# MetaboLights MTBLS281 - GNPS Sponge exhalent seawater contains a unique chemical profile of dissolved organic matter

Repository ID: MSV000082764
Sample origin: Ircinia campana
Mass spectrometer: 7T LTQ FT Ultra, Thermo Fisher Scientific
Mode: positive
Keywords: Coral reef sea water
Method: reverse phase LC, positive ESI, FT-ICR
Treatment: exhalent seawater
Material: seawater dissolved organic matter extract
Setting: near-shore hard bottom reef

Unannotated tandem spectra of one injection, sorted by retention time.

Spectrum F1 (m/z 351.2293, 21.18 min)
334.225(4)
333.050(100)
332.178(2)
323.076(1)
315.105(8)
307.212(2)
305.189(3)
297.118(67)
295.308(2)
293.185(1)
291.260(2)
287.090(12)
279.166(22)
277.217(3)
269.173(2)
251.068(11)
233.232(15)
215.151(11)
197.099(1)
183.063(2)
149.054(1)
135.010(1)

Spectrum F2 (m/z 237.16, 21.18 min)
219.063(35)
209.165(3)
201.011(5)
199.174(86)
195.169(8)
191.069(8)
182.111(66)
181.068(9)
177.035(11)
164.114(100)
135.940(6)
129.085(4)
124.112(3)
121.989(6)
113.973(4)
112.047(3)
110.045(4)
108.027(6)
106.977(6)
99.939(4)
97.067(4)
82.041(4)

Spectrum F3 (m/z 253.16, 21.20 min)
235.112(28)
225.007(5)
207.040(6)
203.071(100)
201.072(5)
197.059(11)
193.057(4)
191.180(12)
182.963(9)
163.089(14)
161.156(8)
149.075(23)
147.029(48)
135.091(17)
133.079(8)
124.945(6)
121.033(10)
119.070(5)
109.075(4)
107.041(11)
105.070(4)
100.922(28)

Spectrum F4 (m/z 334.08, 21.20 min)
316.086(100)
315.047(83)
306.146(36)
305.201(32)
290.222(30)
289.029(29)
288.195(30)
287.138(52)
271.180(33)

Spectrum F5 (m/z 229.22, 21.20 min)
211.837(4)
211.070(100)
201.196(8)
197.095(15)
193.178(21)
187.020(9)
185.971(3)
185.058(3)
183.060(10)
172.973(5)
171.025(2)
170.015(5)
169.027(6)
151.029(2)
145.074(5)
142.105(2)
137.115(5)
123.109(5)
111.141(2)
106.850(3)
97.072(3)
83.011(2)

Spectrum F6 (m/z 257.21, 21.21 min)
242.068(3)
240.201(8)
239.066(100)
238.142(4)
229.075(11)
228.279(4)
227.146(3)
221.164(95)
215.191(7)
213.102(3)
211.064(6)
207.137(3)
205.008(9)
203.077(28)
202.204(2)
196.996(5)
183.091(6)
179.076(3)
169.060(5)
135.054(6)
124.927(2)
94.989(3)

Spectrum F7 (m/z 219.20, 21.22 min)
204.051(4)
203.236(37)
202.031(7)
201.068(100)
191.193(27)
178.106(6)
177.136(29)
176.183(4)
175.056(15)
173.094(10)
163.046(40)
161.049(31)
159.176(7)
149.070(15)
147.089(4)
144.983(66)
121.036(3)
111.126(3)
109.035(6)
107.078(15)
99.036(4)
88.933(28)

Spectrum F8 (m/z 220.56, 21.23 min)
206.014(8)
205.204(11)
204.139(16)
203.029(80)
202.030(100)
193.080(21)
192.028(21)
179.050(21)
178.229(26)
177.043(17)
174.987(14)
174.108(20)
164.157(18)
163.117(17)
162.196(18)
161.042(16)
153.187(8)
148.935(9)
147.165(10)
146.096(19)
144.961(9)
137.178(8)

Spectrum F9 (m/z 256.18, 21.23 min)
241.140(7)
239.083(13)
238.168(73)
228.145(100)
227.005(11)
220.062(6)
214.165(10)
213.029(6)
210.156(16)
206.248(52)
205.241(20)
200.069(21)
199.175(6)
186.098(6)
168.078(8)
152.096(19)
151.144(17)
150.063(11)
135.974(6)
130.174(8)
105.015(10)
95.005(8)

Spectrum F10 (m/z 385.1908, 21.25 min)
374.019(3)
368.280(1)
367.014(100)
366.315(5)
357.215(4)
349.054(74)
343.217(2)
341.216(3)
339.174(13)
330.951(12)
325.239(11)
323.165(3)
321.129(3)
313.142(8)
311.197(2)
305.170(1)
297.242(1)
294.303(1)
283.012(2)
277.253(24)
257.218(3)
248.944(1)

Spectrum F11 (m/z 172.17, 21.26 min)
157.080(2)
154.991(3)
154.049(11)
144.134(2)
130.906(4)
130.044(100)
125.977(2)
116.011(34)
111.993(2)
89.954(4)
88.962(7)
83.948(2)
60.001(4)

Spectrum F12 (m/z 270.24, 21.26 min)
255.188(3)
253.126(100)
252.191(77)
243.001(3)
242.128(11)
234.211(2)
229.149(4)
228.215(4)
227.001(2)
226.068(11)
224.022(8)
217.235(5)
214.014(12)
212.094(4)
210.175(3)
208.154(2)
206.085(3)
189.188(2)
186.963(2)
182.099(4)
147.031(2)
99.061(2)

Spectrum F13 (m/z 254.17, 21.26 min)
237.147(13)
236.023(76)
226.128(11)
212.050(13)
208.106(12)
204.083(100)
203.139(22)
194.043(16)
191.794(12)
180.121(16)
162.075(13)
150.047(22)
148.965(19)
148.174(35)
147.073(18)
136.129(21)
135.009(31)
134.105(11)
133.101(13)
106.992(12)
102.066(41)
100.863(36)

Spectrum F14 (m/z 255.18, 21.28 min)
237.060(53)
227.037(100)
209.140(12)
205.098(49)
203.087(5)
199.017(20)
185.045(5)
171.106(3)
167.025(7)
165.149(3)
163.115(2)
159.058(2)
151.106(32)
149.075(8)
147.086(5)
137.072(3)
134.991(7)
120.953(3)
108.930(4)
104.908(20)
94.949(3)
91.019(3)

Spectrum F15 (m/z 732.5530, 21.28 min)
717.756(18)
715.449(23)
714.756(43)
714.124(100)
713.397(23)
705.237(14)
696.514(23)
688.905(18)
688.400(63)
687.104(32)
678.181(24)
669.062(40)
629.771(13)
617.396(20)
599.261(18)
580.372(13)
516.897(24)
460.169(21)
394.424(20)
369.283(29)
317.223(19)
232.915(13)

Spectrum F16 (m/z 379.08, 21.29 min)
362.034(10)
361.065(100)
360.250(27)
346.859(4)
343.273(12)
342.395(5)
335.284(4)
333.088(11)
320.988(31)
319.235(6)
317.270(6)
315.156(4)
307.197(7)
305.216(4)
272.999(5)
252.073(52)
251.093(9)
246.216(7)
235.101(42)
233.220(7)
215.178(5)
193.012(5)

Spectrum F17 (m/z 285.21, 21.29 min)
268.087(4)
267.037(100)
257.146(8)
253.023(8)
250.825(3)
249.182(16)
243.209(7)
241.257(5)
240.220(4)
239.049(7)
235.213(7)
229.153(3)
227.268(3)
225.267(10)
221.087(3)
215.270(3)
207.119(3)
197.106(6)
187.040(3)
185.002(3)
181.017(3)
179.221(3)

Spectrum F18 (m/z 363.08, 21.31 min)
346.230(5)
345.059(100)
344.218(37)
335.141(11)
334.235(8)
327.205(26)
326.113(7)
319.134(8)
317.060(19)
315.976(9)
305.179(15)
304.269(6)
303.203(14)
252.858(10)
236.044(30)
235.120(25)
230.191(7)
229.200(6)
218.227(13)
217.169(15)
153.063(10)
148.954(7)

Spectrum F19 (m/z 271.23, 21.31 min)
256.174(6)
254.053(20)
253.086(100)
243.281(10)
242.093(5)
236.125(4)
235.071(17)
230.144(3)
229.067(8)
226.087(3)
225.112(11)
217.117(9)
215.238(6)
211.852(4)
211.193(12)
201.201(5)
199.112(4)
197.115(4)
187.097(7)
156.809(3)
149.076(4)
137.020(3)

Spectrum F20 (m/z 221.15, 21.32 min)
204.040(11)
203.045(100)
202.122(6)
193.099(68)
191.161(5)
185.114(18)
179.029(17)
177.092(12)
176.049(6)
164.999(30)
163.156(16)
161.034(11)
152.985(36)
151.149(8)
149.136(6)
147.108(9)
139.111(7)
137.114(10)
133.101(5)
123.116(6)
119.020(8)
106.934(7)

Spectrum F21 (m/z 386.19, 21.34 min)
369.172(5)
368.013(100)
367.427(5)
358.350(4)
354.175(4)
351.271(3)
350.134(77)
349.340(3)
341.178(8)
340.246(4)
332.049(15)
326.236(3)
323.199(6)
313.857(10)
299.254(2)
296.059(2)
292.953(2)
286.224(2)
278.146(18)
273.896(2)
258.174(2)
207.013(2)

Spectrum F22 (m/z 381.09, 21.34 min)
363.044(100)
362.216(17)
359.327(4)
345.165(10)
336.296(4)
335.205(11)
321.233(6)
318.107(3)
317.375(4)
316.844(4)
309.102(4)
289.118(6)
279.203(4)
268.826(11)
261.069(4)
257.069(4)
254.198(3)
253.211(12)
237.024(5)
236.255(5)
235.164(14)
177.157(4)

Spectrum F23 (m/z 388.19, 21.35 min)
379.258(3)
371.216(4)
370.030(100)
369.125(7)
359.225(3)
358.280(4)
351.857(63)
344.075(4)
343.128(10)
342.036(8)
338.116(4)
334.205(13)
332.144(14)
328.397(4)
325.872(2)
316.193(3)
308.217(2)
278.333(20)
261.091(2)
251.179(3)
198.992(2)
161.164(2)

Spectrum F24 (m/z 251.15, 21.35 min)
236.114(3)
234.020(9)
233.051(100)
232.144(4)
223.100(13)
219.121(6)
215.169(16)
209.079(22)
205.056(64)
200.157(24)
195.039(14)
192.100(4)
191.019(69)
181.169(6)
179.083(17)
177.221(7)
163.067(18)
161.108(3)
133.058(3)
131.019(3)
127.093(3)
125.095(3)

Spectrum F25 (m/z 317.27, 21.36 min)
300.234(7)
299.108(100)
289.226(8)
285.209(2)
281.145(31)
275.067(7)
274.121(4)
273.299(5)
272.179(3)
271.193(31)
263.066(3)
261.145(4)
259.157(2)
257.126(10)
243.225(4)
235.278(3)
229.120(5)
215.135(5)
205.019(3)
177.152(3)
175.143(5)
149.069(5)

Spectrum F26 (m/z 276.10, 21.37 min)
261.151(7)
260.116(4)
259.102(4)
258.083(100)
257.144(15)
254.937(6)
248.188(25)
247.103(7)
234.194(19)
233.214(9)
231.056(6)
230.227(11)
220.278(6)
218.143(4)
217.038(4)
215.933(13)
204.046(5)
202.070(5)
186.112(5)
179.857(4)
176.131(4)
150.151(4)

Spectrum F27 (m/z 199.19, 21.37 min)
184.199(15)
182.173(21)
181.165(100)
171.189(32)
165.126(7)
163.175(20)
158.058(8)
157.070(17)
154.962(7)
154.062(8)
153.001(30)
143.100(9)
139.018(16)
124.842(9)
122.098(11)
120.968(14)
107.124(7)
98.025(9)
97.043(7)
96.032(9)
93.991(7)
83.953(14)

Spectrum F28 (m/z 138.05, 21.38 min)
129.008(5)
120.958(17)
120.083(38)
109.969(44)
108.950(6)
96.966(45)
96.035(100)
94.908(4)
81.917(1)
68.990(14)
57.060(6)

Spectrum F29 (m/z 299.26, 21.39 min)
285.203(4)
282.173(4)
281.144(100)
272.111(2)
271.234(5)
266.992(4)
263.050(13)
257.217(5)
256.244(3)
255.173(3)
253.149(11)
245.292(3)
243.177(3)
241.074(3)
240.172(3)
239.138(6)
237.177(3)
235.188(4)
225.143(3)
205.232(2)
197.140(2)
185.021(2)

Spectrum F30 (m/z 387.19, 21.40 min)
378.686(3)
370.028(2)
369.060(100)
368.287(7)
355.170(4)
350.992(53)
343.264(8)
342.154(2)
341.175(10)
333.129(6)
331.125(3)
328.324(2)
327.165(4)
326.108(3)
325.167(4)
315.331(5)
313.136(9)
307.146(4)
301.192(4)
277.186(26)
263.103(3)
217.111(3)

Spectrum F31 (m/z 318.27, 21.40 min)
301.210(12)
300.091(100)
290.166(5)
282.266(23)
281.021(2)
276.152(3)
274.147(3)
273.208(3)
272.285(10)
270.951(3)
258.299(7)
256.175(5)
248.141(3)
244.123(2)
237.019(2)
234.155(3)
225.103(3)
218.069(2)
202.109(3)
200.213(2)
149.128(3)
140.088(3)

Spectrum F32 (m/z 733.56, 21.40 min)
716.365(10)
715.541(47)
715.009(100)
704.828(17)
701.227(29)
698.214(25)
697.675(14)
689.340(33)
688.747(10)
674.947(17)
671.465(8)
653.755(14)
525.532(16)
515.358(32)
487.066(14)
461.287(8)
451.380(5)
444.992(11)
416.426(21)
403.213(27)
387.156(19)
369.049(6)

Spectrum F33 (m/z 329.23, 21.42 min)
312.215(12)
311.103(100)
301.156(10)
293.041(10)
288.150(5)
287.117(3)
285.291(7)
284.183(8)
283.156(16)
269.307(7)
259.131(4)
255.063(8)
245.173(5)
225.030(5)
202.106(9)
201.066(6)
183.154(5)
173.087(4)
147.136(5)
128.935(75)
110.945(4)
109.047(3)

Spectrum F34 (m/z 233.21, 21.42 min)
218.164(4)
216.127(6)
215.106(58)
205.077(13)
204.076(3)
200.144(3)
192.052(3)
190.950(18)
189.198(8)
188.107(5)
187.050(10)
177.031(7)
174.953(4)
173.022(10)
171.103(8)
164.923(3)
161.006(5)
157.177(3)
149.127(3)
121.048(3)
106.958(100)
88.970(27)

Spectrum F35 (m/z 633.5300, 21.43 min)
625.361(10)
616.229(29)
615.180(100)
609.634(13)
606.034(8)
597.463(11)
590.414(9)
589.151(30)
587.281(7)
579.156(6)
565.222(6)
551.389(8)
529.844(11)
513.343(18)
506.261(17)
487.320(10)
486.000(7)
447.152(10)
400.908(12)
355.243(6)
317.143(19)
189.061(12)

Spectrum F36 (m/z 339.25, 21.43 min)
329.933(4)
322.053(10)
321.110(100)
320.313(3)
311.192(4)
309.179(6)
307.194(3)
303.115(13)
301.136(2)
293.219(12)
290.261(3)
285.195(7)
280.097(3)
279.014(2)
275.331(4)
273.324(4)
265.223(5)
262.990(4)
257.160(2)
237.280(2)
202.075(2)
146.955(2)

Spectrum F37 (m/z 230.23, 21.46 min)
213.216(3)
212.043(24)
202.181(3)
188.208(2)
187.162(1)
186.078(1)
172.160(1)
171.136(1)
170.033(3)
157.033(14)
156.148(6)
148.001(1)
131.003(100)
130.031(57)
74.958(2)

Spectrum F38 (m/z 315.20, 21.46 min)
298.136(5)
297.149(100)
287.177(10)
283.183(2)
279.274(10)
273.063(8)
271.107(7)
270.255(3)
269.131(30)
259.176(10)
257.236(2)
255.142(6)
254.223(3)
253.086(3)
251.121(5)
243.087(3)
240.994(14)
239.039(2)
233.196(4)
224.985(3)
217.115(3)
213.105(5)

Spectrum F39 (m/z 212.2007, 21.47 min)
212.197(20)
194.072(4)
183.973(1)
170.169(1)
155.992(8)
130.050(100)
100.081(1)
82.969(11)

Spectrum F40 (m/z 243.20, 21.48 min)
226.067(9)
225.053(100)
215.843(4)
214.989(8)
214.110(2)
212.907(3)
212.093(2)
207.121(59)
202.184(3)
201.020(7)
200.045(7)
199.007(3)
197.993(3)
197.068(8)
194.913(2)
189.184(11)
184.192(2)
183.126(3)
132.949(2)
123.065(3)
109.110(2)
81.050(2)

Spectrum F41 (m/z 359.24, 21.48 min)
342.201(10)
341.152(100)
339.988(5)
331.162(6)
330.271(6)
329.382(4)
323.065(14)
319.200(3)
316.149(5)
315.194(11)
312.995(13)
312.336(10)
300.216(4)
298.931(6)
297.128(9)
285.088(4)
278.767(3)
276.930(4)
232.140(5)
231.126(7)
227.018(3)
189.144(5)

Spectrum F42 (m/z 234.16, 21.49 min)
218.108(7)
217.116(7)
216.052(74)
205.957(18)
198.124(100)
192.038(15)
188.128(19)
181.102(89)
178.093(11)
175.042(8)
174.127(12)
163.118(100)
150.073(5)
135.032(9)
121.122(7)
114.099(6)
108.011(32)
106.970(54)
97.086(6)
94.903(11)
88.898(10)
81.043(7)

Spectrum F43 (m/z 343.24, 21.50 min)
326.164(9)
325.133(100)
315.213(8)
311.146(12)
307.202(16)
301.350(4)
299.092(9)
298.147(8)
297.195(13)
293.055(4)
287.009(8)
283.194(5)
271.913(7)
265.168(6)
255.178(7)
247.153(5)
240.301(12)
222.988(4)
219.194(5)
215.233(7)
197.053(4)
195.228(4)

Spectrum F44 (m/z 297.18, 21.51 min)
279.105(100)
269.144(25)
265.097(6)
261.012(13)
256.061(5)
254.999(32)
254.092(3)
253.257(12)
251.078(30)
243.079(4)
241.149(14)
239.185(14)
238.219(3)
237.030(13)
234.949(5)
227.078(5)
225.045(23)
223.122(4)
215.113(7)
211.124(19)
183.122(3)
169.133(5)

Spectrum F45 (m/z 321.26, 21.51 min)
304.037(9)
303.066(100)
293.185(12)
289.118(4)
285.182(17)
279.283(4)
277.257(5)
275.200(19)
263.258(11)
261.185(7)
259.205(4)
257.139(6)
248.079(5)
243.254(4)
221.039(3)
203.166(4)
195.047(27)
193.219(3)
177.185(3)
176.031(2)
149.121(2)
132.966(5)

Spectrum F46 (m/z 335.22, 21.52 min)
318.254(8)
317.115(100)
307.103(7)
303.036(5)
299.268(14)
293.091(3)
291.125(7)
289.040(14)
279.182(3)
277.105(4)
275.146(8)
273.275(7)
271.083(6)
264.909(3)
263.297(3)
261.110(2)
245.283(3)
223.064(5)
217.159(3)
205.126(3)
195.028(3)
150.947(3)

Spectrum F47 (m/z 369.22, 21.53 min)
352.073(19)
351.143(100)
350.222(15)
341.336(4)
333.223(13)
325.354(6)
324.150(5)
323.182(12)
312.927(3)
312.305(7)
311.047(3)
309.229(12)
305.240(5)
299.116(5)
295.242(7)
294.233(5)
279.108(7)
271.171(4)
245.261(3)
215.190(5)
211.239(4)
195.167(4)

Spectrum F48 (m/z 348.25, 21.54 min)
330.964(10)
330.171(100)
320.239(3)
315.951(1)
312.321(2)
304.299(3)
303.096(4)
302.237(4)
292.033(1)
289.301(2)
288.048(2)
274.208(2)
252.175(1)
233.970(2)
220.232(3)
215.191(3)
214.239(11)
180.218(2)
179.126(3)
174.064(18)
147.073(3)
137.078(2)

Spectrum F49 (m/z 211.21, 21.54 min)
194.089(9)
193.061(100)
191.135(6)
183.101(16)
175.111(7)
169.056(39)
167.873(6)
166.995(7)
165.084(13)
154.889(5)
152.099(10)
151.001(18)
137.174(11)
125.115(12)
123.128(26)
111.108(11)
109.991(9)
109.018(16)
101.097(7)
96.931(8)
94.999(12)
81.006(8)

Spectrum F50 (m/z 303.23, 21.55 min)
286.108(8)
285.082(100)
275.256(8)
267.133(12)
261.016(6)
259.146(3)
258.154(3)
257.306(12)
247.150(6)
244.966(3)
243.237(3)
233.096(4)
228.997(3)
219.139(2)
215.172(4)
209.036(3)
205.095(2)
202.880(3)
201.254(4)
193.098(3)
179.133(3)
164.969(3)

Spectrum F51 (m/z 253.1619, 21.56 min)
235.079(24)
216.996(3)
211.060(3)
207.066(3)
204.100(20)
203.121(90)
197.033(100)
195.204(3)
193.099(5)
183.033(19)
180.994(3)
177.108(14)
163.144(22)
161.089(8)
149.114(21)
147.061(14)
135.134(9)
132.980(7)
124.961(3)
121.029(9)
107.057(4)
100.902(10)

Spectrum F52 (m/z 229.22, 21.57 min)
211.948(3)
211.092(100)
208.761(1)
201.101(9)
197.031(18)
193.123(9)
187.924(3)
187.052(9)
185.073(4)
183.217(2)
170.121(2)
169.221(6)
156.161(7)
155.180(1)
150.990(30)
137.019(3)
130.062(63)
123.074(2)
109.095(2)
104.998(6)
97.054(2)
73.939(1)

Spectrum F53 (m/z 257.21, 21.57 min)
242.025(4)
240.007(8)
239.066(100)
235.985(2)
230.126(3)
229.124(11)
225.139(3)
221.041(11)
215.159(5)
212.137(4)
211.123(8)
201.055(7)
199.099(3)
198.067(4)
197.200(10)
193.141(2)
187.200(2)
185.161(2)
183.188(5)
174.889(2)
151.103(4)
148.956(3)

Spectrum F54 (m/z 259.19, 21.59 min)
242.103(4)
241.041(100)
240.057(5)
231.169(13)
229.153(3)
226.809(2)
217.174(7)
216.052(2)
215.117(2)
214.198(3)
213.241(6)
203.124(5)
200.999(5)
199.982(8)
197.182(3)
185.040(3)
161.010(2)
149.072(2)
146.918(70)
139.074(3)
128.989(37)
110.914(2)

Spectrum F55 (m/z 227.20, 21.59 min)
212.213(10)
210.144(6)
209.112(100)
199.168(19)
191.128(57)
185.199(6)
181.038(11)
168.125(10)
164.154(5)
158.897(9)
148.875(15)
134.958(46)
127.071(14)
126.043(6)
121.068(21)
112.928(5)
109.055(64)
107.133(6)
94.985(43)
82.982(7)
81.002(9)
66.928(6)

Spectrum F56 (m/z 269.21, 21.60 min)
252.122(13)
251.025(100)
241.203(5)
237.200(5)
233.124(24)
227.246(12)
225.164(7)
223.104(21)
215.175(4)
213.128(8)
211.247(7)
209.163(12)
201.198(3)
199.109(3)
197.196(3)
185.081(4)
181.135(3)
169.136(4)
147.154(4)
140.958(4)
122.982(3)
121.152(4)

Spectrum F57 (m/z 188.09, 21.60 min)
179.035(2)
173.114(6)
171.006(2)
170.111(100)
169.121(2)
168.002(2)
160.080(12)
159.138(3)
157.125(5)
156.113(6)
146.076(24)
144.052(5)
142.120(13)
129.099(7)
127.990(19)
125.945(43)
116.004(2)
110.957(5)
99.932(2)
99.106(10)
88.073(5)
83.918(6)

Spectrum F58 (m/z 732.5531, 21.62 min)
715.337(30)
714.213(100)
709.813(21)
703.952(14)
701.169(16)
698.207(23)
696.047(34)
693.592(34)
688.703(15)
671.000(16)
651.401(39)
616.222(10)
614.318(38)
565.127(20)
545.317(37)
489.119(16)
477.767(28)
474.433(53)
450.208(15)
441.195(12)
329.204(12)
270.951(13)

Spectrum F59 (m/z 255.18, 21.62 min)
237.064(100)
227.098(14)
219.124(21)
213.231(10)
209.149(16)
205.081(68)
203.252(12)
198.952(12)
185.145(10)
177.069(5)
167.035(6)
165.107(5)
163.090(7)
151.084(82)
149.114(9)
147.031(5)
135.172(6)
130.073(5)
122.978(6)
109.100(6)
104.988(5)
94.986(8)

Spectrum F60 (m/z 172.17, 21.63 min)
157.023(4)
154.949(5)
154.053(13)
143.999(3)
130.863(7)
130.036(100)
125.889(3)
115.989(35)
113.072(3)
112.015(5)
102.096(2)
89.958(5)
88.951(10)
73.978(2)
